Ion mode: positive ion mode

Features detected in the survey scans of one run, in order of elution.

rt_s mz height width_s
343 264.268 6.8e3 3
344 289.143 5.5e4 3
345 149.059 8.0e3 3
345 290.142 7.1e3 3
346 416.338 4.0e4 3
346 396.301 9.6e3 3
346 311.258 6.0e3 3
346 410.266 5.9e3 3
347 374.318 3.8e4 3
347 447.181 1.0e4 3
347 245.615 1.0e4 3
347 474.257 7.5e3 3
347 434.267 5.8e3 3
347 242.282 7.4e3 3
347 490.221 6.6e3 3
348 275.644 5.9e3 8
348 516.307 3.9e4 3
348 494.554 2.0e4 2
348 578.277 1.7e4 4
348 308.615 1.1e4 5
348 398.314 8.5e3 2
348 595.266 5.8e3 5
348 258.650 7.1e3 6
349 446.325 5.8e3 3
349 258.278 1.6e4 2
349 304.297 1.3e4 3
350 255.193 2.4e4 3
350 482.325 1.5e4 3
351 322.294 5.7e3 3
351 277.236 7.1e3 3
352 343.245 2.4e4 2
352 511.156 1.4e4 3
352 321.262 1.2e4 3
352 527.132 8.4e3 3
352 284.295 8.3e3 3
352 272.933 6.6e3 15
352 302.305 3.3e4 3
353 478.294 3.0e4 3
353 337.273 1.4e4 3
353 415.354 1.2e4 3
353 365.313 6.9e3 3
354 343.331 3.4e4 2
354 282.277 6.9e3 3
354 502.293 2.8e4 3
354 568.338 1.3e4 3
354 361.272 1.0e4 3
354 282.281 5.9e3 3
354 542.322 2.7e4 2
354 321.620 6.5e3 3
354 271.656 6.2e3 3
354 520.575 5.6e3 2
355 279.647 5.2e4 3
355 604.293 9.4e3 3
355 424.333 8.2e3 3
355 321.624 7.2e3 3
355 271.660 6.1e3 3
355 544.339 5.3e4 3
355 566.321 5.6e3 2
356 291.646 1.6e4 3
356 291.196 7.1e3 3
356 442.353 1.5e4 3
356 239.966 6.5e3 3
356 440.277 1.1e4 3
357 436.283 5.8e3 4
357 260.638 3.4e4 3
357 566.275 7.4e3 3
358 504.305 1.7e4 4
358 521.195 6.6e3 3
358 548.274 6.3e3 3
358 503.187 8.9e3 2
359 398.328 5.8e4 3
359 570.278 7.4e3 4
359 303.648 4.2e4 3
359 326.321 6.0e3 2
360 473.198 4.9e4 3
360 590.320 3.8e4 2
360 325.321 2.8e4 3
360 516.239 2.5e4 2
360 337.273 2.3e4 3
360 524.274 8.7e3 2
360 500.273 3.4e4 3
360 258.623 3.0e4 3
360 478.514 2.1e4 2
360 460.281 1.9e4 3
360 455.186 1.3e4 3
360 479.187 1.1e4 3
360 497.198 1.0e4 3
360 361.272 6.8e3 4
360 457.226 5.6e3 3
360 314.304 1.3e4 3
361 298.045 2.7e4 2
361 231.908 7.2e3 2
361 330.125 1.5e4 4
361 603.292 1.4e4 5
361 518.289 1.4e4 3
361 530.293 7.6e3 3
361 520.755 6.4e4 3
361 271.660 4.6e4 3
361 520.869 4.4e4 2
361 558.293 4.0e4 2
361 321.624 3.9e4 3
361 542.558 3.4e4 2
361 483.248 3.1e4 3
361 621.282 2.7e4 3
361 551.313 1.9e4 2
361 627.294 1.9e4 3
361 628.293 1.5e4 3
361 544.576 1.3e4 2
361 184.073 1.0e4 2
361 588.313 1.0e4 3
361 531.326 9.2e3 3
361 550.302 8.8e3 2
361 319.194 8.5e3 3
361 281.645 7.9e3 3
361 582.293 7.9e3 3
361 240.099 7.7e3 2
361 459.356 7.3e3 3
361 330.621 7.3e3 4
361 589.790 7.1e3 2
361 333.623 5.8e3 3
362 313.635 1.4e4 3
362 643.279 1.0e4 4
362 288.635 6.8e3 3
362 659.248 7.6e3 5
363 436.282 4.2e4 4
363 472.343 3.6e4 3
364 184.002 9.9e3 6
364 605.549 6.0e3 95
365 330.336 1.2e4 3
365 386.326 1.5e4 3
366 81.520 2.0e4 112
366 61.008 7.1e3 112
366 466.293 1.3e4 3
367 239.966 6.5e3 16
367 424.553 1.5e4 2
367 235.169 2.1e4 3
368 508.341 4.3e4 3
368 376.332 1.3e4 3
368 273.646 1.0e4 3
368 530.321 6.1e3 5
368 398.316 6.0e3 3
368 528.309 1.4e4 3
369 246.623 2.6e4 3
369 476.273 2.0e4 3
369 492.240 1.4e4 3
369 449.198 1.2e4 3
369 286.310 8.9e3 3
369 570.356 5.0e4 3
369 279.233 4.1e4 4
369 546.358 1.4e4 3
369 304.655 1.3e4 3
370 546.353 1.3e4 4
370 592.336 1.0e4 2
370 506.360 7.4e3 3
370 250.627 6.3e3 3
370 340.321 1.7e4 5
370 457.203 9.8e3 3
370 484.276 6.8e3 3
370 580.292 6.6e4 3
370 184.074 3.8e4 3
370 496.745 2.7e4 2
370 515.312 2.6e4 2
370 534.292 2.5e4 3
370 240.099 2.1e4 3
370 603.297 2.0e4 3
370 597.282 1.8e4 3
370 518.555 1.8e4 2
370 268.660 1.6e4 2
370 276.654 1.5e4 3
370 336.220 1.4e4 3
370 459.248 1.3e4 3
370 496.859 1.1e4 2
370 301.634 9.9e3 3
370 280.170 8.8e3 2
370 564.313 7.5e3 3
370 295.192 7.1e3 2
370 259.658 6.5e3 2
371 309.624 2.9e4 3
371 474.356 1.5e4 3
371 426.346 9.4e3 3
373 140.999 1.0e4 17
373 414.336 8.5e3 3
373 184.003 8.9e3 4
374 124.086 2.8e4 76
374 303.231 2.3e4 3
374 478.318 1.1e4 3
374 398.325 7.2e3 4
375 504.309 3.3e4 3
375 90.507 1.1e4 55
375 796.538 1.1e4 3
375 327.231 7.0e3 3
375 630.304 6.5e3 3
376 292.654 4.2e4 3
376 757.469 1.3e4 3
376 463.301 7.2e3 5
376 752.515 6.1e4 3
376 336.310 1.9e4 2
376 390.336 1.3e4 3
376 291.253 2.9e4 2
376 538.246 1.9e4 2
376 782.562 1.1e4 3
376 288.600 9.9e3 2
376 555.235 9.9e3 2
376 510.217 8.1e3 3
376 151.096 7.9e3 2
376 725.556 6.6e3 2
376 560.225 5.8e3 3
376 600.352 5.7e3 3
377 247.125 4.7e4 3
377 357.262 3.5e4 3
377 255.628 2.9e4 3
377 490.224 2.2e4 3
377 492.742 1.2e4 2
377 474.264 1.0e4 3
377 484.251 8.4e3 2
377 718.882 6.6e3 1
377 467.209 5.9e3 3
377 454.679 5.6e4 2
377 945.522 4.0e4 2
377 454.789 3.2e4 2
377 335.280 2.4e4 3
377 282.281 2.2e4 2
377 433.232 1.8e4 3
377 603.296 1.7e4 2
377 259.147 1.5e4 3
377 472.214 1.3e4 3
377 907.576 1.1e4 2
377 465.278 1.0e4 2
377 436.495 9.9e3 2
377 247.637 9.6e3 3
377 393.239 6.6e3 3
377 929.542 6.1e3 2
377 450.357 5.5e4 3
377 713.443 3.1e4 3
377 314.277 2.9e4 2
377 739.905 1.2e4 2
377 431.185 8.4e3 3
377 474.754 6.0e3 3
378 486.302 3.6e4 2
378 513.262 2.8e4 2
378 472.769 1.2e4 2
378 505.276 1.1e4 2
378 463.764 9.5e3 3
378 494.517 8.4e3 2
378 307.263 6.3e3 3
378 988.069 6.0e3 2
378 506.274 5.7e3 2
378 669.418 5.4e4 3
378 482.737 1.4e4 3
378 752.941 1.3e4 3
378 993.122 1.3e4 2
378 971.593 1.2e4 2
378 792.429 7.8e3 3
378 760.924 6.1e3 2
378 503.280 1.4e4 3
378 647.433 7.7e3 4
378 926.511 7.2e3 3
378 685.390 5.7e3 3
379 991.989 3.7e4 2
379 517.314 1.5e4 3
379 342.335 1.0e4 4
379 277.669 1.0e4 2
379 291.617 6.6e3 4
379 140.544 6.3e3 4
379 625.393 6.6e4 3
379 496.971 6.3e4 3
379 526.301 5.4e4 3
379 356.529 5.3e4 3
379 184.074 5.1e4 3
379 515.545 4.8e4 2
379 280.174 4.6e4 4
379 499.206 4.2e4 2
379 754.989 4.0e4 3
379 524.299 3.8e4 3
379 267.943 3.5e4 3
379 444.367 3.2e4 3
379 259.661 3.1e4 2
379 500.680 2.5e4 2
379 500.851 2.4e4 2
379 269.647 2.4e4 4
379 289.177 2.1e4 3
379 564.314 2.1e4 4
379 499.471 1.7e4 2
379 177.957 1.7e4 5
379 525.299 1.6e4 3
379 499.581 1.5e4 2
379 281.171 1.2e4 2
379 374.187 1.1e4 4
379 260.156 1.1e4 3
379 771.962 1.0e4 2
379 521.638 1.0e4 3
379 763.263 1.0e4 2
379 522.797 1.0e4 3
379 485.776 9.5e3 2
379 268.318 8.7e3 2
379 997.676 7.4e3 3
379 516.047 7.1e3 2
379 641.363 7.0e3 3
379 543.275 7.0e3 3
379 730.402 6.5e3 3
379 595.258 6.3e3 3
379 270.144 6.3e3 2
379 796.972 6.0e3 3
379 502.107 2.3e4 2
379 502.287 2.0e4 3
379 351.203 1.4e4 3
379 557.796 1.3e4 4
379 297.149 1.1e4 4
379 805.464 9.6e3 3
379 277.665 9.4e3 6
379 557.290 7.5e3 3
379 159.947 6.4e3 4
379 336.219 5.8e3 3
379 275.634 5.8e3 3
380 765.977 3.1e4 3
380 518.732 1.7e4 4
380 797.476 1.3e4 4
380 534.791 1.1e4 3
380 565.784 1.1e4 4
380 603.409 7.6e3 4
380 148.533 6.6e3 4
380 520.327 4.4e4 5
380 597.282 3.6e4 5
380 277.154 1.9e4 5
380 775.984 1.1e4 3
380 240.099 8.6e3 5
380 788.983 6.9e3 3
380 309.624 4.5e4 5
380 301.634 1.6e4 5
380 559.384 1.3e4 3
380 318.117 8.5e3 6
380 602.274 7.7e3 5
381 528.320 3.6e4 2
381 603.297 1.6e4 3
381 586.304 6.3e3 5
381 522.589 1.8e4 2
381 570.353 7.5e3 3
381 604.433 5.9e3 3
381 606.307 1.2e4 3
381 272.666 9.1e3 3
381 400.812 1.4e4 2
381 560.414 1.1e4 3
381 532.619 8.4e3 2
381 365.136 6.6e3 5
381 553.310 6.6e3 3
381 435.307 5.7e3 4
381 555.294 5.7e3 4
382 400.705 3.5e4 2
382 332.332 2.9e4 3
382 422.325 2.6e4 3
382 401.812 6.2e3 2
382 322.635 6.1e3 3
382 399.252 3.1e4 3
382 471.330 2.7e4 3
382 516.386 1.7e4 3
382 509.286 7.1e3 4
382 421.233 5.3e4 3
382 271.154 9.5e3 5
383 408.293 5.3e4 3
383 427.306 3.7e4 3
383 472.361 2.7e4 3
383 383.278 2.6e4 4
383 428.334 2.3e4 4
383 384.308 1.0e4 5
383 405.462 6.6e3 2
383 465.260 5.9e3 4
383 356.279 5.6e3 4
383 430.275 1.5e4 3
383 255.945 6.6e3 6
383 81.521 1.8e4 8
383 317.209 1.3e4 3
383 112.978 6.8e3 7
383 61.008 6.4e3 7
383 156.041 6.3e3 8
384 214.918 2.2e4 5
384 142.977 1.9e4 6
384 143.996 1.0e4 6
384 167.012 7.5e3 6
384 337.273 7.4e3 4
384 371.265 6.2e3 7
384 124.087 2.8e4 6
384 97.992 2.4e4 7
384 84.960 2.0e4 6
384 110.008 1.0e4 6
384 303.231 9.7e3 3
384 123.040 8.5e3 7
384 473.264 6.9e3 3
384 507.297 6.3e3 4
384 184.002 7.3e3 2
385 572.368 7.3e3 3
386 782.563 1.5e4 2
386 279.096 1.1e4 5
386 725.554 9.9e3 3
386 316.229 6.2e3 3
386 808.579 5.9e3 3
386 284.330 1.3e4 3
386 470.384 1.1e4 3
386 581.255 7.4e3 2
386 629.312 1.6e4 3
386 510.268 1.1e4 2
